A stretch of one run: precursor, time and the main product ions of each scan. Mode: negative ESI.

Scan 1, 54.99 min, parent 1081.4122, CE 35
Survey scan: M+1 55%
* [479.1755,33]
* [581.3838,21]
* [587.3429,31]
* [588.3895,18]
* [605.5531,85]
* [625.3087,40]
* [694.0524,14]
* [707.5607,18]
* [863.8361,32]
* [905.6320,100]
* [906.4478,52]
* [949.5061,39]
* [972.2715,13]
* [980.2860,24]
* [1021.7349,18]
* [1038.4523,71]
* [1051.0939,13]
* [1064.5229,38]

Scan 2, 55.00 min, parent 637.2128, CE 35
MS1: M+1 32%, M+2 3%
* [285.1345,1]
* [298.9238,3]
* [301.0986,2]
* [326.9374,2]
* [328.0159,2]
* [475.1277,1]
* [493.3071,2]
* [549.1461,2]
* [563.3781,2]
* [577.2586,2]
* [590.9839,6]
* [593.2187,100]
* [609.1203,1]
* [614.5060,1]
* [619.4147,4]

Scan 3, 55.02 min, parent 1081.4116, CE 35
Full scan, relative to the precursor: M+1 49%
* [300.0561,23]
* [463.4655,24]
* [536.4786,23]
* [563.3212,46]
* [575.6689,28]
* [587.1262,100]
* [588.3868,66]
* [677.2832,27]
* [738.4592,34]
* [905.5497,29]
* [906.4845,86]
* [920.7729,31]
* [950.5170,22]
* [1006.1621,28]
* [1016.5835,30]
* [1019.3142,38]
* [1037.9760,98]
* [1038.6343,69]

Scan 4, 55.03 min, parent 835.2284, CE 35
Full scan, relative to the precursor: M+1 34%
* [791.1949,100]

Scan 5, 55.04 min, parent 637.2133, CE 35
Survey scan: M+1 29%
* [299.1432,1]
* [300.1704,1]
* [301.1160,1]
* [327.0364,2]
* [328.1442,3]
* [329.1396,1]
* [493.1619,2]
* [504.4703,1]
* [577.3886,2]
* [591.0226,2]
* [593.2515,100]
* [595.3388,2]
* [619.1619,4]

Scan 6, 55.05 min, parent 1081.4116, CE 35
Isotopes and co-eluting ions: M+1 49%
* [485.3511,11]
* [507.2783,16]
* [564.3275,9]
* [575.1704,23]
* [593.1598,12]
* [743.2629,14]
* [757.1421,23]
* [775.2375,100]
* [874.0833,11]
* [905.4916,20]
* [906.1831,9]
* [907.6296,28]
* [919.0900,15]
* [980.9036,10]
* [997.0649,44]
* [1039.3748,29]
* [1064.4104,15]
* [1065.1179,18]

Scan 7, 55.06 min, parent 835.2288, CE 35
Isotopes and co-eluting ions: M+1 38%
* [791.2132,100]

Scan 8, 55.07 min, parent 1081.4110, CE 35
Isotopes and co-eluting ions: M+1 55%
* [507.2577,35]
* [537.1108,26]
* [565.4148,32]
* [593.0759,45]
* [593.6920,33]
* [605.2911,37]
* [757.3307,100]
* [775.3492,82]
* [799.1399,29]
* [817.3594,32]
* [819.2036,31]
* [906.6589,84]
* [919.5068,23]
* [1022.4263,50]
* [1037.7473,26]
* [1038.8875,60]
* [1039.5525,68]
* [1065.2771,93]

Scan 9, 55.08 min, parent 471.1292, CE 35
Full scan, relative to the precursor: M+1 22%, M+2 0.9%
* [147.0420,2]
* [163.0495,31]
* [164.0679,18]
* [165.1248,8]
* [187.0296,3]
* [268.1065,9]
* [269.1466,21]
* [307.0929,19]
* [308.1082,33]
* [309.1198,86]
* [311.1792,3]
* [327.2574,100]
* [341.1736,2]
* [413.1621,3]
* [427.2906,5]
* [428.3517,12]
* [429.2288,43]
* [455.0899,2]

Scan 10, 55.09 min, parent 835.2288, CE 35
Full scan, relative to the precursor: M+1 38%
* [791.4622,8]
* [792.1791,100]
* [817.4223,1]

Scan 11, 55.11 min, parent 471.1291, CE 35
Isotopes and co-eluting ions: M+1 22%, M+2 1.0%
* [145.0641,2]
* [163.0503,28]
* [164.0791,12]
* [165.1275,8]
* [187.0308,3]
* [268.0943,10]
* [269.1818,27]
* [307.0943,23]
* [308.2342,41]
* [309.1110,76]
* [311.1907,3]
* [325.1080,2]
* [326.1622,2]
* [327.2219,100]
* [413.2961,2]
* [427.3867,6]
* [429.0497,57]
* [455.0850,3]

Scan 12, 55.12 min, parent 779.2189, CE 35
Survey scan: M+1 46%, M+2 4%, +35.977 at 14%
* [265.1362,11]
* [309.0802,6]
* [325.2719,7]
* [327.1159,100]
* [407.2552,5]
* [451.1188,7]
* [469.0776,22]
* [573.2971,9]
* [615.1786,7]
* [635.1164,58]
* [677.1562,7]
* [717.3008,6]
* [734.3115,5]
* [735.3279,18]
* [748.7339,6]
* [756.9783,5]
* [760.4288,5]
* [761.2801,8]

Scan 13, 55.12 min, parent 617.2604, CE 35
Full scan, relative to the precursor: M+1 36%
* [269.2043,2]
* [299.1252,1]
* [301.2094,1]
* [314.2495,2]
* [439.2310,2]
* [511.3074,1]
* [525.3073,1]
* [537.2697,8]
* [555.2913,14]
* [563.2567,2]
* [569.2785,3]
* [571.0546,1]
* [573.2700,5]
* [581.2036,21]
* [584.2812,11]
* [594.7368,2]
* [599.2184,100]

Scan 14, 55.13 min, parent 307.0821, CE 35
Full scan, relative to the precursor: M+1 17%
* [119.0191,9]
* [131.1077,1]
* [144.9525,100]
* [158.9094,2]
* [161.1959,2]
* [162.9943,35]
* [173.0728,2]
* [187.1352,8]
* [189.1137,1]
* [203.1013,3]
* [205.0606,4]
* [217.0853,1]
* [218.0290,1]
* [219.1035,2]
* [228.9671,3]
* [247.0765,8]
* [263.2126,1]
* [289.1252,31]

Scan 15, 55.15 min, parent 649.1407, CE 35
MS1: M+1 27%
* [313.2265,10]
* [473.4730,23]
* [489.8450,2]
* [504.2698,3]
* [586.3569,4]
* [587.2102,8]
* [588.4024,6]
* [589.3117,4]
* [602.4225,5]
* [604.4161,19]
* [605.3024,100]
* [607.2065,6]
* [612.9968,3]
* [616.3209,3]
* [617.4514,3]
* [626.7199,6]
* [630.2688,13]
* [631.3432,17]

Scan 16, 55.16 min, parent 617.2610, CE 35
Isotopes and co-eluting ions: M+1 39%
* [269.2485,2]
* [314.3387,1]
* [439.2314,2]
* [511.2881,1]
* [519.2618,1]
* [525.3597,1]
* [537.3356,8]
* [555.3486,12]
* [563.3158,2]
* [569.3398,2]
* [573.2379,6]
* [581.2993,19]
* [584.3228,10]
* [587.2442,1]
* [599.2740,100]

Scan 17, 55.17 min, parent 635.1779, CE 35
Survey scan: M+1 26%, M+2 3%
* [211.2521,4]
* [239.1416,4]
* [265.0946,11]
* [284.0155,7]
* [299.0922,38]
* [309.2416,7]
* [325.1108,19]
* [327.2103,100]
* [341.1006,4]
* [367.1913,4]
* [427.2529,4]
* [471.1744,8]
* [574.6440,3]
* [575.2741,9]
* [591.0969,9]
* [593.1616,12]
* [616.3029,4]
* [617.2953,4]

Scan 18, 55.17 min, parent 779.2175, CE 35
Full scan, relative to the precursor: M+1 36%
* [265.1225,9]
* [309.0750,4]
* [325.1318,7]
* [327.1843,100]
* [367.1612,5]
* [407.2322,5]
* [451.1913,7]
* [469.2253,42]
* [471.0267,4]
* [573.1945,7]
* [591.1851,6]
* [615.2773,4]
* [635.0932,42]
* [677.0345,8]
* [717.2631,10]
* [735.3488,17]
* [756.8245,7]
* [761.2997,9]

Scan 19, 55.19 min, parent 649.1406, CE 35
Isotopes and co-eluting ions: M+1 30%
* [313.0573,8]
* [417.0844,2]
* [473.3703,13]
* [517.1032,3]
* [559.2838,2]
* [586.2405,3]
* [587.2577,3]
* [588.1728,4]
* [589.3738,4]
* [603.3685,2]
* [605.1199,100]
* [606.1644,3]
* [607.2499,2]
* [613.1812,2]
* [616.8430,3]
* [626.5615,5]
* [630.3792,6]
* [631.3738,8]

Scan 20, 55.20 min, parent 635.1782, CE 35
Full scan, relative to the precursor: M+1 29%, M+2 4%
* [211.1421,6]
* [239.2674,4]
* [265.1682,16]
* [283.2232,4]
* [284.1994,10]
* [299.1056,42]
* [307.1978,3]
* [309.1389,4]
* [325.2025,24]
* [327.1696,100]
* [367.1383,4]
* [427.2946,3]
* [471.0909,9]
* [575.2204,10]
* [591.2343,8]
* [593.2182,12]
* [616.4041,5]
* [617.2397,7]

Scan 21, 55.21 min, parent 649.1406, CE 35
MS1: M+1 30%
* [227.1883,10]
* [292.0110,5]
* [313.1249,13]
* [314.2166,8]
* [319.0103,7]
* [324.2303,7]
* [418.2801,6]
* [473.3198,41]
* [474.3283,14]
* [569.5950,10]
* [578.3993,8]
* [587.6001,6]
* [589.1857,6]
* [605.5047,22]
* [606.2856,100]
* [617.3915,7]
* [631.2712,17]
* [632.3709,54]

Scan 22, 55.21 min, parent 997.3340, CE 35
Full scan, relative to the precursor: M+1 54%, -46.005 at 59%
* [449.3229,63]
* [524.9058,89]
* [540.0649,22]
* [547.2057,39]
* [565.1997,63]
* [567.5179,37]
* [587.2113,61]
* [615.4730,24]
* [689.1742,34]
* [697.3247,23]
* [782.9277,24]
* [832.9799,27]
* [911.2356,54]
* [915.7072,48]
* [920.7906,54]
* [935.3394,26]
* [952.9458,48]
* [979.3064,100]

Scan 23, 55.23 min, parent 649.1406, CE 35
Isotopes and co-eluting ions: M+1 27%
* [313.0818,16]
* [470.0939,7]
* [473.3371,48]
* [474.5326,13]
* [487.2133,11]
* [587.4716,16]
* [588.3840,10]
* [589.5679,11]
* [603.7713,11]
* [605.3221,20]
* [606.3299,100]
* [607.7344,7]
* [614.1389,10]
* [617.4031,23]
* [620.9776,10]
* [627.4033,18]
* [631.3782,33]
* [632.2349,35]

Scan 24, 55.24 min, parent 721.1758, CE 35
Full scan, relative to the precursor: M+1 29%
* [268.9535,1]
* [367.2004,2]
* [545.3842,1]
* [546.2174,2]
* [547.4117,2]
* [599.3802,2]
* [622.5802,1]
* [623.3004,4]
* [633.2787,1]
* [635.2139,2]
* [658.6508,1]
* [674.4295,2]
* [677.0635,100]
* [678.1833,1]
* [689.0529,1]
* [698.6320,2]
* [702.4019,4]
* [703.1824,6]

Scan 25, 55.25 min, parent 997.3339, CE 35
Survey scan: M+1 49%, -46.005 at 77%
* [313.3477,11]
* [449.4589,20]
* [524.6459,9]
* [545.4752,25]
* [546.2844,10]
* [547.1950,15]
* [564.1202,19]
* [565.1935,37]
* [773.2537,20]
* [810.2085,10]
* [833.4998,14]
* [855.1549,16]
* [859.5062,14]
* [953.3644,19]
* [957.0205,10]
* [966.3771,10]
* [967.3245,12]
* [979.1235,100]

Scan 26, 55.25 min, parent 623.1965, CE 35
* [178.9293,3]
* [221.0775,3]
* [271.1788,4]
* [284.0823,10]
* [285.1911,45]
* [299.0802,57]
* [300.1516,7]
* [315.0543,35]
* [323.1185,100]
* [373.2103,5]
* [399.2020,13]
* [417.0818,30]
* [443.1863,2]
* [447.2052,7]
* [461.2001,10]
* [477.1602,4]
* [579.3153,60]
* [605.2408,37]

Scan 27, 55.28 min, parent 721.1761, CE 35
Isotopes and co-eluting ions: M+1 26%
* [327.1812,1]
* [367.2153,2]
* [540.3870,1]
* [545.4227,2]
* [546.3289,1]
* [558.4678,1]
* [564.2879,1]
* [579.1050,1]
* [605.1371,1]
* [623.1844,4]
* [633.1408,2]
* [635.2682,1]
* [658.2701,1]
* [677.0856,100]
* [679.4268,1]
* [689.1631,2]
* [699.3866,1]
* [703.2677,4]

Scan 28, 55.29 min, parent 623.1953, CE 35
* [179.2159,3]
* [221.1816,3]
* [241.0297,3]
* [254.9243,2]
* [271.2170,5]
* [284.0894,11]
* [285.0788,52]
* [299.0947,64]
* [300.1162,6]
* [315.0955,41]
* [323.1693,100]
* [373.1837,7]
* [399.1169,13]
* [417.2094,41]
* [447.1378,9]
* [461.1718,7]
* [579.1623,94]
* [605.1856,58]

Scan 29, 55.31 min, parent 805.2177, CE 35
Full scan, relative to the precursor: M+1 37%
* [401.1844,2]
* [545.2806,2]
* [563.0913,6]
* [587.2257,2]
* [629.4415,3]
* [658.2769,2]
* [676.2711,2]
* [681.3643,2]
* [687.3914,2]
* [744.2081,2]
* [745.3217,2]
* [761.2679,100]
* [772.7410,3]
* [773.3713,3]
* [775.4427,2]
* [783.0731,2]
* [786.2593,2]
* [787.2953,4]

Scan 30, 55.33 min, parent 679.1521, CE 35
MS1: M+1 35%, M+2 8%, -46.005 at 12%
* [327.2625,8]
* [328.1580,6]
* [502.1403,2]
* [503.3345,34]
* [514.0131,2]
* [521.4144,2]
* [545.5438,2]
* [587.1373,3]
* [605.4706,2]
* [607.3770,2]
* [616.4163,2]
* [617.5468,2]
* [635.0236,100]
* [635.7008,2]
* [646.1408,2]
* [657.2821,4]
* [660.1747,6]
* [661.3342,7]

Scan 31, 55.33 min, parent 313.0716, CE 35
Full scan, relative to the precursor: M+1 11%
* [269.1694,3]
* [297.2098,4]
* [298.1009,100]

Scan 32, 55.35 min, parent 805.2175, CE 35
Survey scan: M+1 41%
* [272.1485,2]
* [383.0933,1]
* [400.9068,1]
* [545.2657,1]
* [563.2366,5]
* [587.0984,3]
* [629.5387,2]
* [645.3432,1]
* [661.4806,3]
* [703.0384,1]
* [705.3208,1]
* [717.4384,2]
* [742.3928,2]
* [743.3475,2]
* [759.2819,1]
* [761.2724,100]
* [782.9969,1]
* [787.4328,2]

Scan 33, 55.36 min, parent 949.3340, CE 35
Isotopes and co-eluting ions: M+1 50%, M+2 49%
* [401.2183,10]
* [403.2828,11]
* [507.3099,20]
* [527.0633,11]
* [587.2800,32]
* [679.4027,26]
* [727.2701,44]
* [743.5012,100]
* [747.4555,11]
* [761.2925,9]
* [827.5963,16]
* [828.3980,31]
* [836.8642,12]
* [887.3080,56]
* [903.8007,29]
* [905.1055,45]
* [930.0667,12]
* [931.5181,24]

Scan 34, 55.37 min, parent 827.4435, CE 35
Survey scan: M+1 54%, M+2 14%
* [309.2998,3]
* [337.0811,4]
* [389.2756,20]
* [407.1030,5]
* [451.2857,76]
* [493.8453,3]
* [497.4044,3]
* [587.3314,7]
* [592.6611,4]
* [593.3146,9]
* [651.3683,5]
* [709.5561,3]
* [741.0796,5]
* [747.5538,3]
* [767.3032,7]
* [783.2955,100]
* [791.4717,3]
* [809.3796,19]

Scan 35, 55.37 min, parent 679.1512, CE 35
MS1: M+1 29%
* [265.1716,2]
* [327.1010,11]
* [328.1295,12]
* [367.2197,3]
* [368.3992,2]
* [502.6899,5]
* [503.3755,52]
* [515.2237,2]
* [521.3904,3]
* [545.3044,3]
* [584.8168,2]
* [587.3857,3]
* [617.4232,6]
* [633.5056,2]
* [635.0867,100]
* [646.3438,2]
* [660.3346,4]
* [661.2712,8]

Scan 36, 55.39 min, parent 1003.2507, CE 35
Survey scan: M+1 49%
* [483.3234,25]
* [563.8148,20]
* [587.0154,42]
* [605.0972,12]
* [632.7506,16]
* [695.3862,17]
* [799.1638,14]
* [826.2346,27]
* [827.5881,18]
* [841.2477,21]
* [861.1443,18]
* [913.5426,20]
* [914.5403,14]
* [955.1594,26]
* [959.1287,100]
* [966.8770,21]
* [973.1735,20]
* [985.6273,20]

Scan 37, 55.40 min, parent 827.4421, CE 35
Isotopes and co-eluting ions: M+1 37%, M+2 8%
* [389.2340,12]
* [451.2674,59]
* [489.4977,4]
* [587.3229,6]
* [588.6982,3]
* [593.1943,8]
* [605.3094,5]
* [620.0675,4]
* [632.9000,3]
* [651.4529,4]
* [661.0232,3]
* [709.4103,4]
* [765.5586,3]
* [766.3934,3]
* [767.4472,5]
* [783.1999,100]
* [797.3759,4]
* [809.3886,21]

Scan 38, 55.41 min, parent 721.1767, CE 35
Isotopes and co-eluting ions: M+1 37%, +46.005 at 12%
* [367.1779,3]
* [457.1233,2]
* [539.4931,3]
* [545.3464,2]
* [546.2840,5]
* [547.1270,3]
* [565.2357,5]
* [579.8592,3]
* [632.4385,3]
* [646.1712,2]
* [661.2040,4]
* [675.2883,5]
* [676.2466,5]
* [677.2775,29]
* [678.1690,100]
* [700.0952,12]
* [703.4118,5]
* [704.1898,2]

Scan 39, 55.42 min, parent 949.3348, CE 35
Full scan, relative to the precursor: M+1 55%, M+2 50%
* [341.9166,17]
* [527.5017,15]
* [587.4801,30]
* [607.3046,41]
* [617.5568,23]
* [658.7707,36]
* [679.3193,18]
* [687.3358,28]
* [699.0969,13]
* [727.2875,24]
* [743.2273,20]
* [803.5509,21]
* [815.4760,13]
* [823.0813,37]
* [865.0344,20]
* [905.3140,100]
* [913.4274,35]
* [931.2766,18]

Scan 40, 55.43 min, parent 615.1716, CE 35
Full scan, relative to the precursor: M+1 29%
* [307.2126,10]
* [313.1981,3]
* [325.2513,2]
* [349.2258,6]
* [389.2482,3]
* [425.2392,24]
* [427.1823,100]
* [451.1678,4]
* [469.2452,98]
* [470.5755,5]
* [471.2117,37]
* [509.2100,30]
* [513.1364,5]
* [553.2659,4]
* [555.2033,4]
* [570.3759,1]
* [571.2469,23]
* [597.2634,9]

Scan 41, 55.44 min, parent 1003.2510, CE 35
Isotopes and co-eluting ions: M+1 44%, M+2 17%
* [676.5132,24]
* [677.7254,23]
* [719.4264,29]
* [773.5302,20]
* [805.0905,29]
* [822.5808,18]
* [826.4628,29]
* [827.5785,26]
* [913.6334,22]
* [914.3678,72]
* [915.4409,28]
* [916.7826,41]
* [924.7462,14]
* [955.3440,14]
* [959.4261,63]
* [977.7078,17]
* [980.9025,45]
* [985.1772,100]

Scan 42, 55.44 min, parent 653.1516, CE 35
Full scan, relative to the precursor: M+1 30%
* [221.0676,2]
* [271.1277,4]
* [299.0838,6]
* [300.1754,9]
* [301.2162,2]
* [314.2008,12]
* [315.0847,51]
* [323.1251,100]
* [329.1203,47]
* [337.1439,2]
* [353.2135,3]
* [459.0439,2]
* [476.5480,3]
* [477.2127,10]
* [491.2097,3]
* [507.3802,7]
* [608.4763,2]
* [609.2355,2]

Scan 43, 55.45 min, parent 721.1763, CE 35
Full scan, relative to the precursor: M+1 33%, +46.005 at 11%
* [545.5688,7]
* [546.4460,10]
* [547.2292,5]
* [548.0522,3]
* [587.2862,3]
* [631.3529,4]
* [632.3016,4]
* [634.5659,3]
* [661.1247,5]
* [671.0521,3]
* [677.4918,64]
* [678.2834,100]
* [679.5399,3]
* [689.1938,3]
* [691.1719,3]
* [700.2761,7]
* [703.1988,7]
* [704.1193,4]

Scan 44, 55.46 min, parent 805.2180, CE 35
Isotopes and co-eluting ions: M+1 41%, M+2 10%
* [587.3065,1]
* [629.2097,2]
* [630.3594,2]
* [641.3952,1]
* [710.0599,1]
* [733.2776,2]
* [746.3403,1]
* [758.5233,1]
* [762.1318,100]
* [763.9217,1]
* [784.0862,3]
* [787.4332,1]

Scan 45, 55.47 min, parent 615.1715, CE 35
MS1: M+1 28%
* [305.0916,1]
* [307.1959,9]
* [323.1463,1]
* [325.1396,2]
* [349.2431,5]
* [389.1238,2]
* [407.2426,1]
* [425.1368,26]
* [427.2034,100]
* [451.2076,5]
* [469.1799,93]
* [471.0728,36]
* [509.1741,31]
* [513.0856,6]
* [553.2631,1]
* [555.1755,1]
* [571.1467,17]
* [597.1245,3]

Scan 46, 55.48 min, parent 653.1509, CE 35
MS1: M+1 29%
* [221.0533,3]
* [271.1228,4]
* [285.2230,1]
* [299.0692,4]
* [300.0700,12]
* [314.0959,9]
* [315.1541,62]
* [323.0865,100]
* [329.1597,48]
* [337.2342,1]
* [353.1252,2]
* [449.3897,1]
* [476.5795,1]
* [477.2349,10]
* [491.2761,3]
* [507.3399,2]
* [509.2273,4]
* [609.1689,3]

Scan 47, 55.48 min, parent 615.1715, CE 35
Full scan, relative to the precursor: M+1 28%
* [307.1634,9]
* [308.3071,8]
* [425.1279,17]
* [426.2268,22]
* [427.3463,52]
* [428.1910,95]
* [452.2001,5]
* [469.2285,41]
* [470.1638,100]
* [471.3460,22]
* [472.2322,37]
* [509.1658,7]
* [510.2238,42]
* [514.2245,5]
* [554.1500,6]
* [571.3939,6]
* [572.1825,21]
* [598.2992,5]

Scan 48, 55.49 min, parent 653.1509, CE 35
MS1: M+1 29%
* [221.0661,3]
* [271.0667,3]
* [272.1895,2]
* [299.1466,3]
* [300.0988,8]
* [301.1755,4]
* [314.0860,6]
* [315.1127,50]
* [316.2120,11]
* [323.1539,100]
* [324.1560,21]
* [329.1326,42]
* [330.1001,10]
* [449.3814,2]
* [477.1471,8]
* [478.1461,4]
* [491.1411,4]
* [507.3336,5]

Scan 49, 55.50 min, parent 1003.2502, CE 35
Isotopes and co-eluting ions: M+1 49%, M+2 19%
* [359.4261,21]
* [537.1560,37]
* [681.5428,19]
* [722.4580,64]
* [796.3423,23]
* [827.4344,100]
* [867.6539,43]
* [884.8691,42]
* [905.2560,28]
* [906.5950,26]
* [918.3250,43]
* [926.6508,42]
* [957.3748,20]
* [959.6401,37]
* [960.4768,43]
* [961.5820,46]
* [973.3518,87]
* [985.7659,80]

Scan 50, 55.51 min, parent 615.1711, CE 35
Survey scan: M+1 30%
* [307.1017,12]
* [308.1433,9]
* [349.2592,4]
* [350.1840,5]
* [425.1854,14]
* [426.1743,28]
* [427.3503,46]
* [428.1752,100]
* [452.2181,5]
* [469.2205,35]
* [470.1868,100]
* [471.2747,17]
* [472.1863,38]
* [509.4228,7]
* [510.2349,40]
* [514.2023,7]
* [554.1533,8]
* [572.2076,19]

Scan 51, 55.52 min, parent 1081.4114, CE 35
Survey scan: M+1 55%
* [581.0771,10]
* [605.1575,11]
* [629.5646,7]
* [631.2852,10]
* [634.9923,7]
* [770.5442,14]
* [805.0297,6]
* [837.3495,7]
* [853.7883,7]
* [904.8496,17]
* [905.5204,21]
* [918.4132,8]
* [931.3933,15]
* [935.7128,10]
* [994.3529,6]
* [995.0608,7]
* [1020.6553,9]
* [1037.4009,100]

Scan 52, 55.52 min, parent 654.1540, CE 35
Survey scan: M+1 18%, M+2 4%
* [203.1397,1]
* [221.1770,2]
* [271.1180,3]
* [299.0878,3]
* [300.1132,11]
* [301.1712,3]
* [314.2443,11]
* [315.1520,48]
* [316.1313,12]
* [323.1438,100]
* [324.1191,20]
* [329.1281,45]
* [330.2269,12]
* [353.1531,1]
* [477.1025,9]
* [478.2661,4]
* [491.2001,3]
* [507.3582,2]

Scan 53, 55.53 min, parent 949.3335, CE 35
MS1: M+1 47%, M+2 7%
* [317.2688,8]
* [587.1538,8]
* [610.0944,9]
* [680.3022,11]
* [690.5896,8]
* [700.2243,9]
* [726.4967,8]
* [728.1074,9]
* [743.4827,11]
* [744.3253,29]
* [760.6490,10]
* [774.2826,9]
* [784.1895,12]
* [816.1304,41]
* [862.1723,8]
* [904.6625,10]
* [906.3743,100]
* [908.1064,15]

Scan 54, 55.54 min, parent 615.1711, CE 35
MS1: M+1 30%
* [327.2236,13]
* [369.0903,8]
* [425.2534,10]
* [426.1910,10]
* [427.1422,32]
* [428.1912,27]
* [429.2714,60]
* [469.2390,16]
* [470.3635,38]
* [471.2316,100]
* [472.2178,14]
* [473.2057,88]
* [511.2841,27]
* [515.1713,40]
* [555.2742,25]
* [557.2940,10]
* [573.2534,24]
* [599.2083,79]

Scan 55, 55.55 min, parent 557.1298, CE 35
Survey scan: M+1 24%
* [163.0754,2]
* [349.1721,3]
* [457.2842,1]
* [469.1544,2]
* [471.1492,6]
* [513.0484,100]

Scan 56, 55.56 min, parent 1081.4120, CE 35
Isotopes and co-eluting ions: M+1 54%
* [493.1705,24]
* [545.2907,25]
* [563.6050,17]
* [587.0803,19]
* [802.7874,9]
* [813.1162,8]
* [885.3173,27]
* [887.7883,14]
* [901.7126,7]
* [905.3678,61]
* [959.8418,11]
* [961.1119,8]
* [990.9331,6]
* [1019.7368,15]
* [1020.4512,18]
* [1031.2001,6]
* [1037.1418,100]
* [1063.4050,28]

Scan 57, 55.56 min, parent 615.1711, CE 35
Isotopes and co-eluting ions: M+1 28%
* [309.1935,10]
* [327.1804,11]
* [426.2529,8]
* [427.2950,40]
* [428.1658,32]
* [429.1667,70]
* [453.3088,8]
* [469.3465,12]
* [470.2283,21]
* [471.1683,100]
* [472.3090,20]
* [473.1562,83]
* [511.1599,33]
* [515.1729,37]
* [555.3267,14]
* [557.1939,7]
* [573.3073,20]
* [599.2560,44]

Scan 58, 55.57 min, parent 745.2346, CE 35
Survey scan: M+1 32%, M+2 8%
* [269.1003,35]
* [431.1389,2]
* [475.3216,9]
* [545.1642,100]
* [563.1307,13]
* [625.2023,3]
* [700.3396,1]
* [701.3600,3]
* [727.3175,2]

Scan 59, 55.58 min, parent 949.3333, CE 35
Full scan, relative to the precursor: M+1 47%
* [371.0386,10]
* [402.2110,11]
* [616.3990,9]
* [665.3048,11]
* [679.1845,12]
* [680.1797,22]
* [700.0984,11]
* [708.6268,10]
* [743.3273,10]
* [744.3830,38]
* [758.4865,11]
* [809.9201,13]
* [815.1260,14]
* [816.1818,29]
* [866.3268,25]
* [882.2780,20]
* [906.3155,100]
* [932.2282,12]

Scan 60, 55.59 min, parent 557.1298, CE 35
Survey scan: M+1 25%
* [163.0620,2]
* [349.1998,4]
* [469.2743,2]
* [471.1532,5]
* [513.0605,100]

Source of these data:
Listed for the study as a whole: Petroselinum crispum, blank sample
Acquired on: LTQ-FT (Thermo Fisher Scientific)
Sample: treatment: greenhouse grown; tissue: shoot; organism: Petroselinum crispum; cultivar: Paramount
Project: LC-MS analysis of parsley
